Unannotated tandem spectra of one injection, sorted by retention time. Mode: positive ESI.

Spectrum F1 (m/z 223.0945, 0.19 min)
No.	Product m/z	I
1	108.963	0.282
2	126.974	0.275
3	135.000	0.198
4	144.984	0.265
5	145.985	0.145
6	146.983	0.150
7	154.970	0.211
8	162.995	1.000
9	163.995	0.272
10	164.992	0.192
11	172.980	0.219
12	190.990	0.515
13	191.989	0.148
14	218.984	0.339

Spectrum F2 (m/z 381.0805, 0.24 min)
No.	Product m/z	I
1	118.087	1.000
2	143.021	0.057
3	145.045	0.047
4	155.027	0.054
5	173.031	0.109
6	191.041	0.070
7	192.054	0.081
8	199.064	0.069
9	200.047	0.124
10	203.054	0.185
11	217.054	0.046
12	219.025	0.062
13	266.158	0.047
14	381.081	0.430

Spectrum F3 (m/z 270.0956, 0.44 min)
No.	Product m/z	I
1	96.045	0.035
2	110.035	0.048
3	121.065	0.206
4	128.071	0.045
5	135.031	0.210
6	136.063	0.895
7	137.049	0.095
8	137.064	0.087
9	152.057	1.000
10	153.040	0.060
11	153.061	0.108
12	167.035	0.051
13	169.051	0.065
14	270.093	0.080

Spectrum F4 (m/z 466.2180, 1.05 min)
No.	Product m/z	I
1	132.082	0.025
2	144.082	0.038
3	146.061	0.221
4	147.065	0.021
5	159.093	0.048
6	188.071	1.000
7	189.075	0.117
8	205.097	0.138

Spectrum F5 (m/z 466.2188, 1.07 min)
No.	Product m/z	I
1	132.082	0.027
2	144.083	0.045
3	146.061	0.288
4	159.091	0.046
5	170.060	0.023
6	188.071	1.000
7	189.075	0.110
8	205.098	0.166
9	206.100	0.025
10	284.112	0.021

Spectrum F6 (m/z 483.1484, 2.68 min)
No.	Product m/z	I
1	135.049	0.032
2	145.026	0.031
3	163.037	0.033
4	265.097	0.030
5	267.118	0.037
6	307.073	0.029
7	307.116	1.000
8	308.118	0.184
9	317.087	0.141
10	319.101	0.054
11	323.151	0.030
12	327.090	0.034
13	481.130	0.370
14	483.147	0.231

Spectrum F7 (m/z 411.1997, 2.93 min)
No.	Product m/z	I
1	119.085	0.028
2	120.076	0.022
3	133.099	0.030
4	136.076	0.031
5	145.103	0.024
6	147.046	0.161
7	152.059	0.030
8	177.055	0.028
9	203.054	0.041
10	257.039	0.023
11	274.133	0.031
12	408.189	0.030
13	409.186	0.137
14	411.200	1.000

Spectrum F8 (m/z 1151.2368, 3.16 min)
No.	Product m/z	I
1	177.057	0.269
2	260.068	0.322
3	261.075	0.106
4	271.061	1.000
5	272.066	0.133
6	335.078	0.199
7	353.086	0.561
8	354.091	0.108
9	447.095	0.258
10	448.097	0.096
11	623.126	0.165
12	799.168	0.214
13	800.169	0.075
14	1151.230	0.181

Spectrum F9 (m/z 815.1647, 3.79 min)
No.	Product m/z	I
1	175.041	0.056
2	177.056	0.188
3	207.066	0.251
4	260.067	0.161
5	287.056	1.000
6	288.059	0.187
7	301.077	0.025
8	317.066	0.055
9	331.079	0.027
10	335.075	0.025
11	353.089	0.041
12	441.241	0.038
13	455.180	0.025
14	463.086	0.053

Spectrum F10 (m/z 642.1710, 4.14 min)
No.	Product m/z	I
1	137.059	0.205
2	243.114	0.127
3	271.096	0.132
4	285.123	0.394
5	303.134	0.106
6	315.086	0.625
7	316.093	0.149
8	322.047	0.151
9	331.096	0.578
10	337.071	1.000
11	353.038	0.112
12	367.211	0.287
13	389.055	0.123
14	407.069	0.125

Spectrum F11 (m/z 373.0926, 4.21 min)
No.	Product m/z	I
1	98.975	0.053
2	137.060	0.064
3	179.035	0.101
4	191.036	0.071
5	225.054	0.048
6	257.082	0.065
7	285.070	0.038
8	298.048	0.115
9	300.062	0.104
10	313.071	1.000
11	314.076	0.235
12	315.085	0.166
13	327.085	0.077
14	355.081	0.097

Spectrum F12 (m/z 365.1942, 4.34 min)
No.	Product m/z	I
1	81.073	0.010
2	93.071	0.015
3	105.070	0.010
4	119.087	0.007
5	121.101	0.008
6	133.104	0.007
7	147.117	0.012
8	149.140	0.007
9	179.067	0.009
10	297.139	0.008
11	307.151	0.008
12	345.224	0.010
13	363.235	0.010
14	365.194	1.000

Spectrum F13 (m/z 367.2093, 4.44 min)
No.	Product m/z	I
1	121.030	0.088
2	121.063	0.094
3	125.063	0.097
4	152.069	0.089
5	237.111	0.271
6	277.097	0.081
7	293.134	0.083
8	297.137	0.157
9	316.117	0.118
10	347.138	0.176
11	349.169	0.114
12	365.193	0.789
13	365.231	0.125
14	367.209	1.000

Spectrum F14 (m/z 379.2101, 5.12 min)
No.	Product m/z	I
1	123.039	0.049
2	123.080	0.080
3	137.059	0.058
4	193.081	0.042
5	199.154	0.046
6	235.128	0.055
7	237.082	0.047
8	237.108	0.074
9	376.288	0.043
10	377.223	0.164
11	379.208	1.000

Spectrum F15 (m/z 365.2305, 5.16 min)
No.	Product m/z	I
1	109.066	0.063
2	129.068	0.073
3	133.103	0.052
4	137.061	0.059
5	185.129	0.051
6	193.080	0.052
7	273.106	0.058
8	293.139	0.075
9	295.155	0.072
10	309.167	0.055
11	347.152	0.068
12	363.204	0.150
13	363.249	0.136
14	365.231	1.000

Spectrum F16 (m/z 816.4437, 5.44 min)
No.	Product m/z	I
1	175.147	0.036
2	269.066	0.053
3	299.077	0.106
4	335.031	0.048
5	343.065	0.114
6	361.074	1.000
7	362.079	0.084
8	379.086	0.043
9	395.052	0.034
10	418.212	0.036
11	423.360	0.079
12	427.222	0.058
13	481.370	0.059
14	647.399	0.042

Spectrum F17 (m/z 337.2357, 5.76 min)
No.	Product m/z	I
1	105.071	0.037
2	133.104	0.037
3	135.084	0.035
4	189.044	0.059
5	199.064	0.033
6	241.115	0.063
7	259.124	0.033
8	319.217	0.037
9	335.184	0.059
10	335.224	0.118
11	337.234	1.000

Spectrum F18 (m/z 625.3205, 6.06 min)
No.	Product m/z	I
1	289.943	0.097
2	311.948	0.112
3	331.954	0.182
4	393.970	0.281
5	413.978	0.177
6	415.975	0.148
7	455.987	0.221
8	457.986	0.136
9	463.274	0.170
10	475.995	0.268
11	477.991	0.482
12	540.007	1.000
13	541.008	0.202
14	558.017	0.421

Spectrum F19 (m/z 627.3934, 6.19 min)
No.	Product m/z	I
1	315.164	0.359
2	316.168	0.074
3	317.208	0.024
4	333.175	1.000
5	334.178	0.203
6	335.176	0.037
7	351.185	0.814
8	352.188	0.170
9	369.195	0.041

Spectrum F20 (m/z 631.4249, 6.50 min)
No.	Product m/z	I
1	123.043	0.032
2	237.110	0.032
3	317.180	0.271
4	318.186	0.060
5	333.174	0.024
6	335.189	1.000
7	336.194	0.217
8	337.194	0.032
9	339.146	0.020
10	353.201	0.688
11	354.205	0.115
12	355.211	0.026

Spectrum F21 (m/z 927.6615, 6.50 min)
No.	Product m/z	I
1	317.180	0.267
2	318.183	0.045
3	335.190	0.934
4	336.194	0.189
5	337.184	0.035
6	341.208	0.104
7	353.201	1.000
8	354.205	0.136
9	371.211	0.129
10	372.215	0.033
11	595.404	0.369
12	596.410	0.146
13	613.415	0.249
14	614.419	0.080

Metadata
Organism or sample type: Ceratotherium simum simum
Acquired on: maXis
Study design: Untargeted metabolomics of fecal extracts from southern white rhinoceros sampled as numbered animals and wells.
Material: feces
Method: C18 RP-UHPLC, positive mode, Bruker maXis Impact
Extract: methanol
Data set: SD Zoo - TheWilds - Maxis
MassIVE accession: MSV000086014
